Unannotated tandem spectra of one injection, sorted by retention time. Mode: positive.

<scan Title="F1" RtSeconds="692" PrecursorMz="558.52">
<masses>150.50 158.97 173.15 226.95 284.91 311.91 352.90 362.94 488.86 488.98 544.99 554.87 555.55 555.84 556.54 556.84 558.43 558.56</masses>
<heights>3 3 3 4 3 3 4 3 3 3 3 3 3 3 4 3 4 100</heights>
</scan>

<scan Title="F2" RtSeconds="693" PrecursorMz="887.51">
<masses>226.95 294.95 362.92 430.92 459.22 473.24 474.24 498.90 515.24 516.25 547.27 575.27 576.27 591.26 609.27 869.56 870.57 887.57</masses>
<heights>23 7 6 7 6 11 8 8 25 18 10 37 10 17 9 10 9 100</heights>
</scan>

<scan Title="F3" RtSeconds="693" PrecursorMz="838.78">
<masses>158.96 226.95 294.93 362.93 392.29 396.89 430.92 498.90 566.89 567.89 634.87 635.87 702.86 703.87 768.70 835.62 838.55 838.81</masses>
<heights>35 100 14 46 10 9 16 11 48 21 21 12 24 13 13 11 24 10</heights>
</scan>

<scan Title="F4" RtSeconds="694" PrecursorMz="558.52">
<masses>182.32 216.93 226.95 294.97 326.34 352.90 357.14 420.88 422.88 425.14 434.29 480.92 524.87 554.84 555.34 555.59 555.82 558.56</masses>
<heights>3 4 3 3 3 9 5 4 3 4 4 4 3 4 3 4 3 100</heights>
</scan>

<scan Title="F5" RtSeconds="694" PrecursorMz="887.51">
<masses>158.97 226.95 362.93 430.91 459.22 473.24 474.23 487.25 515.24 516.26 519.25 543.24 547.27 575.27 576.27 577.27 869.56 887.57</masses>
<heights>16 44 13 19 19 27 16 18 29 13 15 12 12 85 32 15 12 100</heights>
</scan>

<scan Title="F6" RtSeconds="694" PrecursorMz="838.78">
<masses>46.16 60.50 90.98 158.96 213.06 226.95 294.93 362.93 430.91 499.91 532.88 565.31 566.88 634.88 702.87 703.88 770.86 838.85</masses>
<heights>5 7 4 11 5 100 6 7 11 7 5 4 16 15 19 7 8 6</heights>
</scan>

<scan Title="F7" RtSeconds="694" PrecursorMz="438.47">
<masses>142.16 179.11 191.18 211.10 214.25 226.95 269.31 301.17 357.15 369.17 371.16 438.24 438.30 438.36 438.50</masses>
<heights>6 6 6 6 6 6 6 6 5 6 26 11 5 5 100</heights>
</scan>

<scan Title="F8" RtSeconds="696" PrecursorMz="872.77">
<masses>158.96 226.95 227.95 430.91 439.16 493.28 498.90 533.25 566.88 592.27 593.27 594.28 634.88 641.85 770.86 869.66 870.69 872.58</masses>
<heights>17 100 13 36 11 11 28 13 15 13 23 14 11 12 15 17 13 18</heights>
</scan>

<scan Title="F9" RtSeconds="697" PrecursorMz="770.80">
<masses>158.96 226.95 227.96 244.96 263.12 301.18 328.01 362.93 430.91 498.90 566.90 567.90 634.87 701.38 702.85 727.48 768.74 770.86</masses>
<heights>35 100 18 7 7 7 8 30 32 32 15 10 11 8 13 11 9 10</heights>
</scan>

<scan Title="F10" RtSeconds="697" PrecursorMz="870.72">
<masses>86.20 105.83 158.96 226.95 294.93 323.87 362.93 430.91 498.90 517.90 566.89 567.89 592.27 593.27 598.82 651.87 702.86 870.58</masses>
<heights>11 11 46 100 18 12 16 32 15 12 32 13 20 21 14 13 14 15</heights>
</scan>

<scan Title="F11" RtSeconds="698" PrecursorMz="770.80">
<masses>158.96 216.66 217.74 226.30 226.95 242.93 295.95 362.93 430.91 496.33 498.90 543.46 566.89 567.90 634.88 702.86 770.76 770.83</masses>
<heights>26 8 10 8 100 11 9 39 44 8 48 10 36 9 24 11 11 16</heights>
</scan>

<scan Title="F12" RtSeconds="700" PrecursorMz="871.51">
<masses>47.33 158.96 223.56 226.95 227.96 362.93 430.91 498.91 533.26 566.89 592.28 593.28 634.89 829.98 867.57 869.69 871.57 871.67</masses>
<heights>10 17 12 100 13 18 27 15 19 23 15 23 17 10 20 16 16 16</heights>
</scan>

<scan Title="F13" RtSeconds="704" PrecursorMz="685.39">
<masses>158.96 226.95 242.93 243.95 275.07 308.30 362.93 409.87 430.91 498.90 553.33 584.77 629.43 677.78 683.43 683.59 685.44 685.52</masses>
<heights>2 2 2 1 1 1 2 1 2 1 2 1 1 2 3 2 100 2</heights>
</scan>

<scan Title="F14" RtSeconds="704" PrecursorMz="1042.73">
<masses>82.49 158.97 184.27 226.32 226.95 294.94 362.93 363.94 430.92 498.90 509.55 521.59 536.59 566.90 770.85 771.89 906.83 1042.87</masses>
<heights>10 18 11 14 100 29 68 11 27 11 11 11 15 15 26 14 22 13</heights>
</scan>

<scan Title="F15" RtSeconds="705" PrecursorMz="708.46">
<masses>175.96 200.96 226.95 362.92 371.16 379.91 431.93 439.21 495.27 496.27 497.27 551.33 552.33 607.39 663.45 664.46 665.46 708.51</masses>
<heights>6 6 10 10 6 6 6 24 100 29 8 34 18 10 62 31 7 76</heights>
</scan>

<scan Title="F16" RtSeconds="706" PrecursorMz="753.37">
<masses>157.06 226.95 336.33 362.94 371.16 446.88 570.85 659.37 685.43 686.44 709.38 710.38 711.38 712.39 713.46 750.52 750.56 753.43</masses>
<heights>8 18 7 7 8 7 6 7 100 52 30 23 38 14 9 10 7 11</heights>
</scan>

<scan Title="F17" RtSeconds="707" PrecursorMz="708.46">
<masses>226.96 307.12 383.14 439.20 440.20 495.27 496.27 497.27 551.33 552.33 553.34 607.39 608.40 663.45 664.46 665.46 705.47 708.51</masses>
<heights>6 6 10 24 9 100 42 6 65 20 6 26 6 77 39 8 6 81</heights>
</scan>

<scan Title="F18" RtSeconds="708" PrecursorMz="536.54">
<masses>123.10 128.95 199.10 203.18 265.96 282.28 284.29 285.31 326.35 336.17 453.79 493.57 494.54 514.32 533.82 534.34 534.55 536.58</masses>
<heights>5 5 6 7 9 6 14 7 6 6 6 8 13 9 5 5 10 100</heights>
</scan>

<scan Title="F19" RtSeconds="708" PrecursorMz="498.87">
<masses>90.98 158.97 226.95 227.96 228.96 270.18 294.94 296.95 362.93 363.95 430.91 473.30 495.53 495.57 496.54 496.59 496.83 497.33</masses>
<heights>5 18 100 6 12 5 8 5 21 6 10 5 6 11 9 10 5 10</heights>
</scan>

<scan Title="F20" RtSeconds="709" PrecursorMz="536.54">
<masses>146.28 270.32 284.30 309.31 313.33 326.34 328.91 425.15 453.80 457.00 494.54 495.31 495.54 533.57 533.83 536.51 536.58 536.73</masses>
<heights>6 6 14 8 7 11 6 7 6 6 10 7 7 8 13 7 100 7</heights>
</scan>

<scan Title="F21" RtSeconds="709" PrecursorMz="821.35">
<masses>127.90 135.10 156.15 157.09 157.14 158.10 160.97 161.11 162.11 220.14 226.95 227.95 294.96 362.92 480.11 532.40 685.43 686.44</masses>
<heights>7 10 7 8 7 11 7 21 7 8 29 8 9 10 7 7 100 39</heights>
</scan>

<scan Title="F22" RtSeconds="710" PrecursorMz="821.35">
<masses>55.16 133.64 146.12 160.13 161.11 162.11 164.14 184.76 226.95 233.18 371.24 385.22 536.57 685.44 686.44 687.44 821.45 821.60</masses>
<heights>8 8 7 8 10 10 13 8 17 9 8 7 8 100 44 11 8 10</heights>
</scan>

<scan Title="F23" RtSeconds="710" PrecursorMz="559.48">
<masses>120.98 146.12 148.99 173.15 226.95 234.12 357.16 371.16 389.69 420.88 444.88 516.51 538.84 555.55 556.31 557.58 559.38 559.52</masses>
<heights>8 8 9 7 22 8 8 9 11 8 10 38 8 8 8 8 42 100</heights>
</scan>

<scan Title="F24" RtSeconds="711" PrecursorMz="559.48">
<masses>54.51 115.08 213.27 216.92 226.96 294.94 303.12 311.33 336.98 352.90 359.15 516.51 517.54 524.86 556.56 557.56 559.39 559.52</masses>
<heights>6 6 6 6 8 6 6 6 6 11 7 11 9 7 6 11 21 100</heights>
</scan>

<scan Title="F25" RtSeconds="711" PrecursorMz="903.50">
<masses>158.96 226.95 241.17 294.94 362.93 430.92 520.25 547.27 566.90 575.27 591.27 634.87 661.30 702.87 770.86 838.85 901.54 903.56</masses>
<heights>14 100 12 14 23 18 26 15 14 16 12 30 16 23 18 12 15 41</heights>
</scan>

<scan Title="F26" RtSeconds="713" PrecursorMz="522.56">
<masses>97.10 144.98 184.89 252.88 253.07 270.32 271.32 285.31 385.15 385.22 432.97 441.31 442.43 487.68 519.67 520.57 522.39 522.60</masses>
<heights>2 1 1 2 1 3 2 1 1 1 1 1 1 1 2 2 1 100</heights>
</scan>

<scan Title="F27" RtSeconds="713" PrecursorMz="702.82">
<masses>69.91 158.96 226.95 227.95 294.94 345.16 362.93 363.93 430.91 431.92 432.91 495.26 498.90 566.88 634.87 663.45 698.98 699.50</masses>
<heights>8 34 100 14 8 10 28 18 67 15 11 9 28 14 9 10 10 17</heights>
</scan>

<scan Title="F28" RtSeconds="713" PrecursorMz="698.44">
<masses>83.56 158.96 226.95 294.94 362.93 406.18 430.91 488.87 498.90 499.90 566.89 612.40 617.35 634.88 649.88 685.42 696.64 698.48</masses>
<heights>7 19 100 8 11 7 76 7 12 11 20 7 9 9 9 7 9 17</heights>
</scan>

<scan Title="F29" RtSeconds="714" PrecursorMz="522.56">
<masses>184.89 188.10 226.95 254.29 268.30 270.32 362.94 365.88 385.18 437.42 458.73 481.52 519.34 520.26 520.55 520.57 522.60 522.77</masses>
<heights>1 2 2 2 1 4 1 1 2 1 1 2 1 2 2 1 100 2</heights>
</scan>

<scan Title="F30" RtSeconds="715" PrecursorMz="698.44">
<masses>59.25 158.97 226.95 265.28 357.14 362.92 363.19 386.35 430.91 498.90 561.89 566.89 583.44 695.40 696.66 698.48 698.54 698.59</masses>
<heights>11 15 100 9 9 33 9 9 43 22 8 34 8 10 10 31 8 9</heights>
</scan>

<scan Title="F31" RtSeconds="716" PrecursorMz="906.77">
<masses>158.96 226.95 227.95 294.94 362.93 430.91 461.23 519.24 537.23 566.89 575.27 631.26 634.88 702.87 770.84 838.84 903.57 904.57</masses>
<heights>25 100 12 17 32 24 14 17 12 19 13 16 36 37 29 14 13 25</heights>
</scan>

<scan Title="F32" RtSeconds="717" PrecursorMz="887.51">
<masses>158.96 226.95 362.92 430.91 492.25 503.25 515.24 531.22 533.23 549.24 560.24 591.26 592.26 608.25 609.26 885.55 885.65 887.56</masses>
<heights>14 22 22 8 8 8 10 8 8 8 7 18 17 17 27 100 9 72</heights>
</scan>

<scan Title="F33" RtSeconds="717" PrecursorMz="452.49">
<masses>122.98 175.04 180.98 214.25 226.95 260.04 268.96 273.66 282.31 282.40 301.21 335.16 354.82 413.27 448.46 450.39 452.30 452.52</masses>
<heights>7 9 14 7 8 11 7 9 7 7 7 8 7 7 7 10 7 100</heights>
</scan>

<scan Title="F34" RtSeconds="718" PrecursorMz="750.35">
<masses>158.96 188.94 216.92 226.95 294.93 494.58 543.24 566.90 685.43 686.44 709.38 710.39 711.38 712.38 746.84 747.84 748.85 750.51</masses>
<heights>28 11 14 57 12 13 12 15 49 23 100 62 41 26 38 48 18 22</heights>
</scan>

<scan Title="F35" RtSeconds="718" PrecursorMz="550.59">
<masses>48.61 214.01 226.95 256.26 259.03 277.14 282.32 298.34 299.12 464.52 507.58 513.39 513.70 547.34 548.33 548.58 548.84 550.63</masses>
<heights>9 8 9 9 9 10 17 10 10 8 10 9 8 11 8 16 12 100</heights>
</scan>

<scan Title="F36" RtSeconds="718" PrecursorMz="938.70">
<masses>158.97 184.90 223.13 226.95 227.96 243.92 243.95 277.18 362.92 430.91 465.23 471.23 498.91 634.88 702.87 770.85 804.84 825.90</masses>
<heights>11 10 10 100 15 12 9 12 25 26 9 9 20 14 12 13 10 9</heights>
</scan>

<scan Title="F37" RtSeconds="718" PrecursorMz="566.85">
<masses>44.91 105.92 158.96 188.98 226.95 227.95 294.94 362.93 363.93 430.91 431.92 461.80 466.54 522.56 563.36 564.60 566.62 566.90</masses>
<heights>6 6 29 6 93 7 16 100 11 67 12 6 7 20 7 7 18 8</heights>
</scan>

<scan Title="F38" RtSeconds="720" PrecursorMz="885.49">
<masses>115.12 226.95 227.95 248.64 362.93 430.91 466.53 473.24 498.90 566.90 591.26 592.26 609.27 770.83 827.54 883.67 885.54 885.66</masses>
<heights>3 11 7 4 13 11 5 4 6 4 5 6 6 5 6 6 100 4</heights>
</scan>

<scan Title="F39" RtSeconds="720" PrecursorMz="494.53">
<masses>157.64 158.48 158.96 213.16 226.95 242.28 256.26 294.94 326.88 357.14 362.71 423.77 431.42 462.88 464.56 488.88 490.44 494.56</masses>
<heights>3 3 5 3 17 3 9 6 3 3 3 3 3 3 3 3 3 100</heights>
</scan>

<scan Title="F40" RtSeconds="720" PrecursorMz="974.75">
<masses>72.48 90.98 125.60 158.96 226.95 294.94 362.93 430.91 466.54 467.54 472.90 498.90 566.89 634.87 702.86 770.85 838.83 906.81</masses>
<heights>13 11 11 23 100 11 47 15 22 10 9 10 12 12 31 21 9 19</heights>
</scan>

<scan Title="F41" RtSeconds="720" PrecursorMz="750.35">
<masses>184.87 226.95 327.07 349.28 430.91 685.44 693.34 695.34 705.51 709.37 710.37 711.38 712.38 746.84 747.55 747.84 748.80 748.84</masses>
<heights>13 17 19 13 14 25 18 12 14 100 38 53 16 41 14 24 15 27</heights>
</scan>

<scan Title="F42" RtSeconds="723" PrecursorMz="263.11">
<masses>55.17 78.18 95.59 112.23 131.75 163.09 219.86 242.87 243.06 257.77 261.13 262.95 263.12 263.16</masses>
<heights>8 6 6 5 5 5 5 6 5 6 100 5 74 10</heights>
</scan>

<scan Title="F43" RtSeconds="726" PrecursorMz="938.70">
<masses>158.96 188.12 226.95 272.21 277.17 277.70 294.00 294.94 362.93 368.90 411.21 430.91 431.93 566.89 634.04 634.88 770.84 838.86</masses>
<heights>12 8 100 12 13 9 8 8 21 8 8 21 9 11 11 22 12 11</heights>
</scan>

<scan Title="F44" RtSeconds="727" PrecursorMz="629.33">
<masses>158.96 163.01 187.74 205.09 226.95 285.27 347.26 359.14 362.93 394.87 430.92 498.90 530.53 595.88 626.39 627.36 627.52 629.37</masses>
<heights>11 11 11 10 32 11 12 11 18 11 11 11 14 11 14 13 12 100</heights>
</scan>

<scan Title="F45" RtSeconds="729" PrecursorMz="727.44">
<masses>178.14 226.95 320.86 552.87 685.24 685.43 686.44 687.44 688.44 701.14 727.48 727.68</masses>
<heights>2 7 2 2 2 100 61 13 2 2 17 5</heights>
</scan>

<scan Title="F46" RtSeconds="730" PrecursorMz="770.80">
<masses>108.08 158.96 159.77 226.95 227.96 228.96 235.15 294.94 362.92 430.92 498.90 566.89 634.87 636.88 702.87 727.48 728.49 770.85</masses>
<heights>7 18 8 100 9 7 6 8 31 30 43 11 24 6 9 9 8 8</heights>
</scan>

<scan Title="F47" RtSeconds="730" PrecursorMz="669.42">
<masses>90.98 158.96 226.95 227.95 283.23 283.27 323.11 362.93 430.91 456.85 498.90 629.37 630.38 634.87 667.70 669.47 669.57 669.66</masses>
<heights>11 16 100 12 12 16 12 25 36 11 22 12 14 11 11 45 21 23</heights>
</scan>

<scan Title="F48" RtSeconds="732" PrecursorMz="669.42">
<masses>71.15 158.96 200.95 226.95 251.17 253.38 290.98 301.21 362.93 363.92 430.92 498.90 598.43 634.89 667.15 669.46 669.58 669.62</masses>
<heights>12 18 10 100 10 13 10 12 36 11 45 15 10 12 10 53 11 13</heights>
</scan>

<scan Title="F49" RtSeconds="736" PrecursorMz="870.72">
<masses>53.39 158.96 159.97 196.67 226.95 235.00 294.94 362.92 430.91 498.90 505.51 534.30 566.89 582.80 593.27 760.79 802.05 824.63</masses>
<heights>8 14 7 7 100 6 7 38 21 15 8 7 19 7 16 8 7 7</heights>
</scan>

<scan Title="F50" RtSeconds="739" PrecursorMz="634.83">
<masses>107.80 158.96 159.97 226.95 228.95 235.13 294.93 362.93 363.92 430.92 431.92 498.90 533.23 537.57 562.29 566.89 599.90 631.59</masses>
<heights>6 60 8 100 7 8 14 61 9 58 12 16 6 6 7 7 6 6</heights>
</scan>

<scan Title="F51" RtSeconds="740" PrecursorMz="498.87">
<masses>92.33 158.96 169.79 184.88 188.98 226.95 227.20 228.96 294.94 296.94 316.07 362.93 388.85 399.24 431.91 495.57 496.57 496.81</masses>
<heights>5 35 5 5 5 100 6 7 18 5 5 16 5 7 5 15 14 6</heights>
</scan>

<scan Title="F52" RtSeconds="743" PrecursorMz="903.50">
<masses>158.97 226.95 294.94 362.93 363.93 430.92 520.25 566.89 575.27 634.88 661.31 662.30 702.86 702.95 770.85 838.83 838.88 903.56</masses>
<heights>14 100 13 23 14 22 16 10 14 22 21 9 33 8 26 8 11 21</heights>
</scan>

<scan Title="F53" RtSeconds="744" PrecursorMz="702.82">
<masses>50.02 132.31 158.96 226.95 294.94 346.16 362.93 368.12 430.92 431.92 466.53 498.90 566.89 567.91 634.88 669.96 700.76 702.87</masses>
<heights>6 7 49 100 9 6 32 11 73 9 9 22 21 8 12 6 7 7</heights>
</scan>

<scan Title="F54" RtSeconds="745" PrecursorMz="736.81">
<masses>158.96 198.96 200.95 226.95 235.20 293.92 336.78 362.93 363.94 430.91 488.87 498.90 532.85 566.88 634.87 634.91 732.52 736.61</masses>
<heights>25 10 11 100 11 12 12 53 11 39 11 26 11 23 11 14 10 10</heights>
</scan>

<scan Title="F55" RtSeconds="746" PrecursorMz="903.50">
<masses>158.96 226.95 294.94 304.93 362.93 363.94 430.91 498.90 566.89 575.26 630.12 634.87 661.30 702.86 703.86 770.84 838.84 903.56</masses>
<heights>16 100 14 7 42 11 25 9 10 10 7 16 10 15 7 25 7 17</heights>
</scan>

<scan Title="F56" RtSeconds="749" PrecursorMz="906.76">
<masses>158.97 226.95 228.96 294.93 362.92 363.93 430.91 498.90 566.89 575.27 625.30 634.88 661.31 702.87 770.85 771.85 838.83 904.59</masses>
<heights>25 100 9 13 63 12 24 25 15 10 10 26 8 24 40 8 11 9</heights>
</scan>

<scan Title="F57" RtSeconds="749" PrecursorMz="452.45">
<masses>102.09 111.10 158.97 162.94 187.93 200.95 207.09 217.93 224.08 226.95 228.23 242.29 256.26 259.02 285.30 413.26 450.23 452.48</masses>
<heights>7 7 8 8 9 7 8 7 8 8 17 8 21 7 7 15 8 100</heights>
</scan>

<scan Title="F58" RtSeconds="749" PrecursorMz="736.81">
<masses>147.81 158.96 216.93 226.95 228.95 294.94 362.93 363.93 430.92 431.92 475.39 475.67 498.90 500.91 566.89 634.88 702.95 736.48</masses>
<heights>11 31 11 100 14 22 36 9 44 9 13 11 14 13 16 12 10 10</heights>
</scan>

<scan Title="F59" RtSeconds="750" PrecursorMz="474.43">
<masses>138.74 200.95 226.95 294.94 311.01 342.21 369.87 406.72 428.40 448.04 471.33 471.38 472.33 472.48 474.31 474.35 474.46 474.82</masses>
<heights>7 18 15 7 7 8 8 7 8 8 13 7 7 14 7 6 100 7</heights>
</scan>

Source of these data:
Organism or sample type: Cyanobacteria
Mass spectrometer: maXis
Preparation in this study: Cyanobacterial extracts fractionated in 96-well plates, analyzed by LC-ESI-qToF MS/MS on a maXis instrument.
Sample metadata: method: LC-ESI-qToF MS/MS, maXis
Data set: Cyanobacteria
Repository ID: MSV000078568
